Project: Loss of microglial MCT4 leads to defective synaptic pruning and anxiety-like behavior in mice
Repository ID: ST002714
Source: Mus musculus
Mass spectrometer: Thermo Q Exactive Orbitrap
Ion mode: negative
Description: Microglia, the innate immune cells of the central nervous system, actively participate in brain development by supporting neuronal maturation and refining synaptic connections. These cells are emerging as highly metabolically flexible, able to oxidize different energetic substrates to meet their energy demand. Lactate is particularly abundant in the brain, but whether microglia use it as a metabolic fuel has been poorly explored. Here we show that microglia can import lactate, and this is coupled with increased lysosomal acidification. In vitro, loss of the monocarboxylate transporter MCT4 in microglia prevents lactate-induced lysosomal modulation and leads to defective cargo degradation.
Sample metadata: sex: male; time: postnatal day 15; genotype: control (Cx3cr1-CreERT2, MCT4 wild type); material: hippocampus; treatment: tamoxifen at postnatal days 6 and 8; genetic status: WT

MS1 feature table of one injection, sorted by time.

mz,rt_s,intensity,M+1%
125.034,132,1.1e4,-
160.050,132,1.0e4,-
189.077,132,1.0e4,-
67.029,132,9.9e3,-
94.040,132,9.5e3,-
164.045,132,8.9e3,-
81.044,132,8.9e3,-
86.023,132,8.9e3,-
131.043,132,8.8e3,-
148.025,132,8.7e3,-
165.077,132,8.5e3,-
162.077,132,8.4e3,-
239.105,132,8.3e3,-
421.298,132,7.8e3,-
140.045,132,7.8e3,-
214.073,132,7.7e3,-
180.032,132,6.9e3,-
119.047,132,6.1e3,-
117.027,132,5.8e3,-
368.218,132,5.6e3,-
93.044,132,5.2e3,-
224.094,132,5.0e3,-
151.061,132,5.0e3,-
468.233,132,4.5e3,-
149.082,132,4.4e3,-
117.044,132,3.9e3,-
166.061,132,3.4e3,-
120.055,132,9.1e4,8
171.067,132,4.4e4,10
142.040,132,2.0e4,-
156.056,132,1.4e4,-
212.093,132,1.4e4,-
174.077,132,1.2e4,-
183.067,132,1.0e4,-
119.060,132,8.7e3,-
227.104,132,7.5e3,-
216.088,132,7.0e3,-
201.089,132,6.7e3,-
178.061,132,6.6e3,-
389.253,132,4.8e3,-
131.060,132,4.5e3,-
172.051,132,4.5e3,-
187.097,132,4.0e3,-
257.103,132,3.8e3,-
162.041,133,1.0e4,-
202.073,133,9.8e3,-
137.046,133,8.1e3,-
158.054,133,5.8e3,-
185.154,133,3.9e4,-
509.261,133,4.7e3,-
306.200,134,4.0e4,-
297.243,134,3.1e4,-
367.214,134,3.1e4,-
142.015,134,2.1e4,-
182.046,134,1.9e4,-
213.089,134,1.8e4,-
188.057,134,1.3e4,-
199.073,134,1.0e4,-
180.033,134,9.0e3,-
158.071,134,7.7e3,-
207.042,134,6.8e3,-
266.116,134,6.3e3,-
229.084,134,6.2e3,-
164.082,134,5.9e3,-
219.087,134,5.0e3,-
238.084,134,5.0e3,-
362.284,134,4.4e3,-
111.055,134,4.0e3,-
134.035,134,7.4e4,6
121.051,134,6.7e4,-
157.051,134,6.4e4,-
149.009,134,3.7e4,-
184.062,134,2.1e4,-
169.051,134,1.6e4,-
151.025,134,1.2e4,-
210.078,134,1.1e4,-
211.073,134,1.1e4,-
140.024,134,1.0e4,-
189.041,134,8.0e3,-
148.061,134,7.8e3,-
237.089,134,7.5e3,-
187.073,134,7.4e3,-
185.057,134,7.0e3,-
197.082,134,6.5e3,-
199.037,134,6.1e3,-
154.027,134,5.5e3,-
214.036,134,5.4e3,-
179.056,134,5.0e3,-
129.044,134,4.9e3,-
406.307,134,3.7e3,-
105.032,135,7.6e3,-
342.176,135,6.7e3,-
580.360,135,5.0e3,-
239.068,135,3.5e3,-
883.534,135,9.4e4,50
857.518,135,4.9e4,55
426.187,135,1.6e4,-
367.224,135,9.2e3,-
611.329,135,5.8e3,-
121.028,136,1.9e4,-
527.253,136,5.6e3,-
834.527,136,3.5e3,-
138.018,136,3.8e3,-
279.233,136,3.6e3,-
115.002,136,3.4e3,-
157.086,137,3.8e3,-
481.302,138,5.5e3,-
362.281,138,4.0e3,-
103.016,138,1.6e4,-
134.895,138,5.9e3,-
425.185,139,6.3e4,-
587.339,139,2.9e4,44
299.259,139,2.7e4,-
121.028,139,2.5e4,-
471.262,139,1.7e4,-
363.184,139,1.6e4,-
180.033,139,1.2e4,-
392.319,139,1.1e4,-
525.201,139,1.0e4,-
597.367,139,6.8e3,-
679.548,139,6.4e3,-
379.244,139,5.9e3,-
439.183,139,5.7e3,-
539.325,139,5.6e3,-
509.260,139,5.5e3,-
701.539,139,5.2e3,-
397.254,139,5.1e3,-
187.097,139,5.0e3,-
171.138,139,5.0e3,-
307.202,139,4.8e3,-
191.093,139,4.5e3,-
466.309,139,4.1e3,-
126.030,139,4.1e3,-
389.519,139,3.5e3,-
788.522,140,3.1e4,-
297.243,140,2.5e4,-
521.219,140,5.9e3,-
117.019,140,9.1e4,-
118.003,140,8.4e4,-
99.018,140,8.3e4,-
159.030,140,7.1e4,-
145.014,140,6.2e4,-
104.024,140,6.2e4,-
132.019,140,6.2e4,-
155.035,140,5.6e4,-
69.008,140,5.2e4,-
143.035,140,5.2e4,-
94.003,140,5.0e4,-
133.014,140,5.0e4,-
170.046,140,4.9e4,-
156.030,140,4.4e4,-
144.019,140,4.2e4,-
119.024,140,4.2e4,-
80.000,140,4.1e4,-
102.008,140,4.0e4,-
146.035,140,3.9e4,-
97.003,140,3.7e4,-
142.015,140,3.6e4,-
103.016,140,3.6e4,-
123.030,140,3.5e4,-
158.046,140,3.5e4,-
107.011,140,3.5e4,-
66.008,140,3.4e4,-
65.997,140,3.2e4,-
186.041,140,2.7e4,-
109.003,140,2.7e4,-
133.998,140,2.7e4,-
171.030,140,2.7e4,-
182.046,140,2.6e4,-
130.027,140,2.5e4,-
168.030,140,2.5e4,-
136.014,140,2.4e4,-
172.025,140,2.3e4,-
158.035,140,2.3e4,-
121.014,140,2.3e4,-
128.011,140,2.2e4,-
121.998,140,2.1e4,-
157.014,140,2.1e4,-
123.019,140,2.1e4,-
106.003,140,2.0e4,-
196.062,140,1.9e4,-
96.008,140,1.9e4,-
144.043,140,1.9e4,-
167.035,140,1.9e4,-
148.014,140,1.8e4,-
198.041,140,1.8e4,-
132.030,140,1.8e4,-
98.023,140,1.8e4,-
184.025,140,1.8e4,-
140.024,140,1.7e4,-
185.046,140,1.7e4,-
135.019,140,1.6e4,-
200.057,140,1.6e4,-
183.041,140,1.6e4,-
160.025,140,1.5e4,-
158.010,140,1.4e4,-
183.030,140,1.4e4,-
197.057,140,1.3e4,-
162.030,140,1.3e4,-
166.015,140,1.3e4,-
129.032,140,1.3e4,-
169.014,140,1.2e4,-
82.016,140,1.2e4,-
161.009,140,1.2e4,-
195.042,140,1.1e4,-
223.073,140,1.0e4,-
212.057,140,1.0e4,-
114.008,140,9.6e3,-
181.051,140,8.9e3,-
105.032,140,7.4e3,-
227.068,140,7.2e3,-
172.051,140,6.6e3,-
225.185,142,5.0e4,13
121.028,142,2.4e4,-
299.201,142,3.8e4,-
199.097,142,3.7e3,-
449.294,143,2.7e4,32
769.502,143,1.5e4,70
390.285,143,8.9e3,-
795.517,143,6.6e3,-
807.517,143,4.7e3,-
219.175,143,4.6e3,-
213.149,143,4.1e3,-
389.268,143,3.6e3,-
468.233,143,3.4e3,-
425.267,143,3.3e3,-
595.373,143,3.1e3,-
470.260,143,5.7e4,-
121.028,143,3.6e4,-
213.185,143,2.9e4,-
361.278,143,2.3e4,-
180.033,143,1.4e4,-
388.297,143,1.3e4,-
429.213,143,1.2e4,-
461.290,143,1.1e4,-
347.262,143,7.0e3,-
390.277,143,6.6e3,-
536.407,143,6.1e3,-
125.899,143,5.9e3,-
276.029,143,5.1e3,-
149.993,143,5.0e3,-
389.358,143,4.5e3,-
537.383,143,4.4e3,-
169.086,143,4.0e3,-
248.080,143,3.5e3,-
287.114,143,3.3e3,-
389.260,143,3.1e3,-
239.059,144,5.7e4,-
165.040,144,2.0e4,-
437.290,145,3.1e4,25
524.278,145,2.8e4,29
423.271,145,1.3e4,-
470.287,145,5.2e3,-
134.054,145,4.3e3,-
108.019,146,9.5e4,-
122.035,146,7.7e4,-
99.018,146,7.3e4,-
116.024,146,6.6e4,-
117.019,146,5.5e4,-
100.998,146,5.2e4,-
104.024,146,4.9e4,-
69.008,146,4.7e4,-
118.003,146,4.6e4,-
94.003,146,3.7e4,-
377.290,146,3.5e4,27
97.003,146,3.4e4,-
132.019,146,3.2e4,-
102.008,146,3.1e4,-
66.008,146,3.0e4,-
109.003,146,2.4e4,-
103.016,146,2.3e4,-
123.030,146,2.3e4,-
107.011,146,2.2e4,-
65.997,146,2.2e4,-
89.013,146,2.1e4,-
156.030,146,2.1e4,-
121.998,146,1.6e4,-
111.018,146,1.5e4,-
119.035,146,1.5e4,-
96.008,146,1.5e4,-
121.014,146,1.4e4,-
373.277,146,9.8e3,-
100.002,146,6.3e3,-
72.991,146,6.1e3,-
622.541,146,5.0e3,-
113.034,146,4.6e3,-
126.029,146,4.3e3,-
174.030,146,3.3e3,-
187.097,146,2.2e4,-
375.318,146,9.3e3,-
129.091,146,4.2e3,-
377.299,147,3.7e4,-
763.511,147,2.5e4,-
144.019,147,2.4e4,-
160.014,147,7.1e3,-
132.006,147,6.9e3,-
375.313,147,6.1e3,-
121.022,147,5.2e3,-
128.024,147,5.1e3,-
145.027,147,4.8e3,-
135.038,147,4.4e3,-
199.036,147,4.3e3,-
787.511,147,4.2e3,-
155.023,147,4.2e3,-
208.062,147,4.0e3,-
195.066,147,3.2e3,-
552.273,147,3.7e4,32
251.201,147,2.9e4,-
289.129,147,3.5e3,-
363.209,148,8.1e4,-
423.221,148,1.9e4,-
125.023,148,3.9e3,-
277.217,148,7.4e4,17
171.102,148,3.8e4,-
157.122,148,1.8e4,-
169.038,148,4.3e3,-
315.145,148,3.3e3,-
239.201,149,3.9e4,-
106.043,149,4.6e3,-
389.253,149,4.4e3,-
87.044,149,4.3e3,-
216.853,149,4.2e3,-
762.507,150,5.2e4,-
157.086,150,1.7e4,-
521.390,150,7.6e3,-
171.138,150,7.2e3,-
389.268,150,5.1e3,-
740.519,150,4.6e3,-
500.278,150,4.4e4,26
612.385,150,5.6e3,-
792.550,150,3.7e3,-
129.091,151,3.8e3,-
330.291,151,3.7e3,-
405.285,151,3.2e3,-
197.082,151,3.2e3,-
119.047,151,3.1e3,-
816.575,151,3.0e3,-
524.278,151,5.2e4,33
789.527,151,1.4e4,-
739.511,151,8.9e3,-
390.291,151,5.8e3,-
213.076,151,3.6e3,-
228.088,151,3.6e3,-
359.171,151,3.5e3,-
93.824,151,3.4e3,-
764.523,152,5.8e4,50
528.273,152,2.3e4,26
393.286,152,4.6e3,-
172.957,152,4.1e3,-
838.559,152,3.7e3,-
119.035,152,1.3e4,-
167.035,152,9.8e3,-
144.030,152,6.8e3,-
148.033,152,5.6e3,-
160.038,152,3.1e3,-
399.220,154,9.0e4,-
557.496,154,6.9e4,41
711.505,154,4.7e4,55
75.808,154,3.1e4,-
738.508,154,2.2e4,-
777.624,154,2.1e4,-
429.213,154,1.1e4,-
299.259,154,7.8e3,-
115.002,154,5.2e3,-
701.512,154,6.8e3,-
740.518,154,4.6e3,-
878.496,154,4.2e3,-
126.029,154,3.8e3,-
119.043,154,3.3e3,-
590.338,155,3.7e3,-
329.248,155,9.1e4,-
100.998,155,3.1e4,-
97.003,155,2.3e4,-
375.313,155,5.3e3,-
187.073,155,4.9e3,-
93.027,155,4.3e3,-
227.068,155,3.8e3,-
818.591,156,1.0e4,-
389.335,156,4.7e4,-
480.309,156,1.5e4,-
810.507,156,7.9e3,60
106.043,156,7.0e3,-
125.898,156,6.8e3,-
99.007,156,5.8e3,-
121.059,156,4.8e3,-
227.092,156,4.7e3,-
149.993,156,4.3e3,-
794.544,156,3.9e3,-
481.301,156,3.7e3,-
137.023,156,3.6e3,-
134.054,156,3.4e3,-
311.295,157,6.5e3,-
724.528,157,4.5e3,-
287.114,157,4.4e3,-
155.070,157,4.1e3,-
330.290,157,4.1e3,-
583.512,157,6.2e4,42
349.205,157,1.7e4,-
301.217,157,8.6e3,-
299.223,157,7.3e3,-
